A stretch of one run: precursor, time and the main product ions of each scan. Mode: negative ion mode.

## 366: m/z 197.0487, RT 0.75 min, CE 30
peak_list <- data.frame(mz = c(162.8388, 160.8421, 139.0071, 119.0501, 96.9601, 87.0034, 86.0071, 80.9651, 59.0138),
  intensity = c(5, 5, 6, 3, 10, 100, 18, 2, 75))

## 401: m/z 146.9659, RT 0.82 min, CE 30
peak_list <- data.frame(mz = c(61.9883),
  intensity = c(100))

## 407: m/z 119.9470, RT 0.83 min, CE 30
peak_list <- data.frame(mz = c(119.9470, 93.0346, 61.9883, 59.0138),
  intensity = c(3, 2, 100, 11))

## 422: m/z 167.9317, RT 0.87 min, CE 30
peak_list <- data.frame(mz = c(167.9316, 153.0069, 150.9888, 149.0094, 125.0971, 124.0154, 94.9807, 84.9512, 82.9541, 76.9700, 61.9883),
  intensity = c(4, 2, 6, 11, 8, 2, 4, 10, 100, 15, 72))

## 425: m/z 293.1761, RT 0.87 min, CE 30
peak_list <- data.frame(mz = c(293.1764, 276.8784, 275.8801, 274.8810, 237.1092, 236.1053, 234.9221, 233.9244, 232.9246, 222.1580, 221.1544, 220.1467, 214.9139, 192.1155, 96.9601, 71.0138, 59.0141),
  intensity = c(10, 7, 10, 40, 14, 91, 6, 10, 42, 17, 100, 35, 8, 2, 3, 8, 3))

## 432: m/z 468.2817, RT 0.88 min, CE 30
peak_list <- data.frame(mz = c(407.2867, 406.2884, 389.2562, 370.8695, 141.0169, 61.9883, 60.0171, 59.0138),
  intensity = c(5, 5, 3, 4, 12, 100, 3, 47))

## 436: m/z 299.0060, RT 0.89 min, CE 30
peak_list <- data.frame(mz = c(297.2448, 297.1538, 239.0593, 218.0076, 217.0029, 174.9922, 59.0138),
  intensity = c(5, 5, 5, 2, 35, 8, 100))

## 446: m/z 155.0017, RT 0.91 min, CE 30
peak_list <- data.frame(mz = c(94.9806, 60.0171, 59.0138),
  intensity = c(3, 2, 100))

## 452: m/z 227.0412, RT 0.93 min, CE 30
peak_list <- data.frame(mz = c(167.0202, 60.0172, 59.0138),
  intensity = c(4, 3, 100))

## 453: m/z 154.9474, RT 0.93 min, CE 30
peak_list <- data.frame(mz = c(154.9474, 94.9806, 60.0171, 59.0138),
  intensity = c(62, 3, 3, 100))

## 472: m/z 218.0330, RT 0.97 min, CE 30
peak_list <- data.frame(mz = c(174.9924, 172.9576, 156.9434, 155.9467, 154.9479, 119.0351, 113.0245, 101.0245, 89.0243, 71.0135, 60.0172, 59.0138),
  intensity = c(51, 5, 9, 5, 7, 3, 3, 3, 5, 5, 2, 100))

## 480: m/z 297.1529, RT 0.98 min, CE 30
peak_list <- data.frame(mz = c(297.1530, 239.0597, 217.0029, 215.0050, 184.0192, 183.0117, 174.9924, 154.9473, 149.0095, 82.9542, 61.9883, 59.0138),
  intensity = c(100, 5, 41, 4, 2, 8, 10, 9, 2, 2, 7, 73))

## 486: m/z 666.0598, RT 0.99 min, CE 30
peak_list <- data.frame(mz = c(666.0594, 616.9458, 385.1461, 343.7698, 249.0571, 184.0400, 141.0170, 102.9451, 74.0100, 61.9883, 59.0138, 52.9300),
  intensity = c(100, 3, 3, 3, 3, 6, 4, 3, 5, 5, 4, 2))

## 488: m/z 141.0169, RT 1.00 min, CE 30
peak_list <- data.frame(mz = c(60.0172, 59.0138),
  intensity = c(3, 100))

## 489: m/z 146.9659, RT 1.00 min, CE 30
peak_list <- data.frame(mz = c(61.9883),
  intensity = c(100))

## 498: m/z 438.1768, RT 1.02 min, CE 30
peak_list <- data.frame(mz = c(61.9883, 61.0181, 60.0171, 59.0138),
  intensity = c(100, 2, 6, 50))

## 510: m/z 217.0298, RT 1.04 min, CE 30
peak_list <- data.frame(mz = c(215.0081, 196.9944, 175.9960, 174.9924, 172.9579, 156.9433, 155.9469, 154.9473, 132.9818, 60.0171, 59.0138),
  intensity = c(4, 4, 3, 53, 7, 7, 9, 37, 2, 4, 100))

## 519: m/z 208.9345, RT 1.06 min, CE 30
peak_list <- data.frame(mz = c(208.9352, 207.0125, 172.9576, 167.0203, 154.9471, 127.0012, 124.9914, 96.9601, 91.9176, 61.9884, 59.0138),
  intensity = c(2, 5, 5, 16, 6, 12, 100, 8, 4, 12, 11))

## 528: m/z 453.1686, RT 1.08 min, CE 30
peak_list <- data.frame(mz = c(428.4710, 394.8490, 393.8496, 392.8496, 372.8663, 370.8697, 356.8201, 334.8459, 314.8731, 283.1395, 274.8817, 233.9137, 82.9540, 61.9883, 59.0137, 53.9877),
  intensity = c(7, 11, 12, 30, 9, 37, 5, 6, 5, 5, 9, 6, 8, 100, 14, 4))

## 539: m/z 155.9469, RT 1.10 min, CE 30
peak_list <- data.frame(mz = c(155.9467, 60.0171, 59.0138),
  intensity = c(4, 2, 100))

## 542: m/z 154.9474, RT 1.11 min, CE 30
peak_list <- data.frame(mz = c(154.9473, 94.9806, 60.0172, 59.0138),
  intensity = c(53, 2, 2, 100))

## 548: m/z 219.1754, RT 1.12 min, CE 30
peak_list <- data.frame(mz = c(219.1752, 217.0030, 178.9850, 175.9960, 174.9922, 172.9582, 161.0452, 156.9440, 154.9473, 135.0300, 124.9417, 61.9882, 60.0170, 59.0138),
  intensity = c(100, 2, 1, 1, 4, 2, 1, 1, 2, 2, 1, 1, 1, 14))

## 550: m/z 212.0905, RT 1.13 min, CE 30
peak_list <- data.frame(mz = c(174.9536, 131.0909, 130.0873, 126.9871, 124.9914, 116.0717, 88.0403, 61.9882, 59.0137),
  intensity = c(3, 7, 100, 2, 7, 2, 4, 2, 2))

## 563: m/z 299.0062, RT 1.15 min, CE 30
peak_list <- data.frame(mz = c(297.2437, 297.1535, 239.0591, 232.9252, 218.0072, 217.0028, 203.0837, 174.9924, 82.9539, 61.9883, 60.0171, 59.0138),
  intensity = c(7, 6, 6, 3, 3, 38, 3, 9, 3, 2, 2, 100))

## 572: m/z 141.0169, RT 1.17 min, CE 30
peak_list <- data.frame(mz = c(60.0172, 59.0138),
  intensity = c(3, 100))

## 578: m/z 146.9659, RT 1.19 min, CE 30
peak_list <- data.frame(mz = c(61.9883),
  intensity = c(100))

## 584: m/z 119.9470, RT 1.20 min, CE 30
peak_list <- data.frame(mz = c(119.9470, 93.0346, 61.9883, 59.0138),
  intensity = c(3, 5, 100, 24))

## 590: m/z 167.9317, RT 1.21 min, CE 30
peak_list <- data.frame(mz = c(167.9316, 166.0509, 150.9887, 149.0094, 125.0971, 94.9807, 84.9512, 82.9541, 76.9700, 61.9883),
  intensity = c(3, 2, 5, 9, 8, 5, 12, 100, 9, 74))

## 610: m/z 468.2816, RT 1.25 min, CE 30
peak_list <- data.frame(mz = c(407.2870, 406.2890, 370.8682, 141.0166, 91.9159, 61.9883, 60.0171, 59.0138),
  intensity = c(3, 4, 6, 4, 2, 100, 2, 37))

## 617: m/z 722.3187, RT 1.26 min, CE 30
peak_list <- data.frame(mz = c(586.2924, 512.2557, 228.1102, 227.1076, 61.9883, 59.0137),
  intensity = c(3, 3, 4, 6, 100, 7))

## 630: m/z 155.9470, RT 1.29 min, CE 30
peak_list <- data.frame(mz = c(155.9468, 74.0247, 59.0138),
  intensity = c(3, 3, 100))

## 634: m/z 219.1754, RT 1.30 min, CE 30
peak_list <- data.frame(mz = c(219.1752, 217.0025, 178.9855, 175.9960, 174.9923, 172.9581, 156.9435, 154.9474, 135.0298, 124.9424, 61.9881, 60.0171, 59.0138),
  intensity = c(100, 2, 1, 1, 4, 3, 1, 2, 3, 1, 1, 1, 14))

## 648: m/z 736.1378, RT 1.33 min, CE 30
peak_list <- data.frame(mz = c(736.1390, 707.0937, 706.0891, 518.3170, 348.0406, 268.2979, 198.0534, 173.8740, 129.9948, 106.9079, 91.9185, 59.0137, 54.0438),
  intensity = c(100, 7, 13, 5, 4, 4, 4, 5, 4, 4, 4, 9, 3))

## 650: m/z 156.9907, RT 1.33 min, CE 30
peak_list <- data.frame(mz = c(154.9472, 60.0171, 59.0138),
  intensity = c(7, 3, 100))

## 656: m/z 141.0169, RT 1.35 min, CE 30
peak_list <- data.frame(mz = c(60.0171, 59.0138),
  intensity = c(2, 100))

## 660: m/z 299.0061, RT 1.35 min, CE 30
peak_list <- data.frame(mz = c(297.2444, 297.1530, 239.0594, 232.9249, 218.0079, 217.0029, 200.9460, 174.9923, 149.0098, 61.9883, 60.0172, 59.0138),
  intensity = c(8, 7, 7, 4, 3, 35, 2, 10, 2, 3, 2, 100))

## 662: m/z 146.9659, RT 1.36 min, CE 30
peak_list <- data.frame(mz = c(61.9883),
  intensity = c(100))

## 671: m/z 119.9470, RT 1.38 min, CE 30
peak_list <- data.frame(mz = c(119.9469, 93.0346, 61.9883, 59.0138),
  intensity = c(3, 5, 100, 15))

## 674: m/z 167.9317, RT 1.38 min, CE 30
peak_list <- data.frame(mz = c(167.9317, 166.0509, 153.0067, 150.9888, 149.0094, 125.0971, 94.9806, 84.9512, 82.9541, 76.9701, 61.9883),
  intensity = c(3, 3, 2, 4, 7, 8, 4, 11, 100, 8, 75))

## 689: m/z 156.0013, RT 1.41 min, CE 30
peak_list <- data.frame(mz = c(59.0138),
  intensity = c(100))

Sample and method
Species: Homo sapiens
Acquired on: Thermo Q Exactive Orbitrap
Treatment: placebo
Material: blood serum
Clinical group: treatment-resistant depression
Sample: sample source: Blood serum
Title: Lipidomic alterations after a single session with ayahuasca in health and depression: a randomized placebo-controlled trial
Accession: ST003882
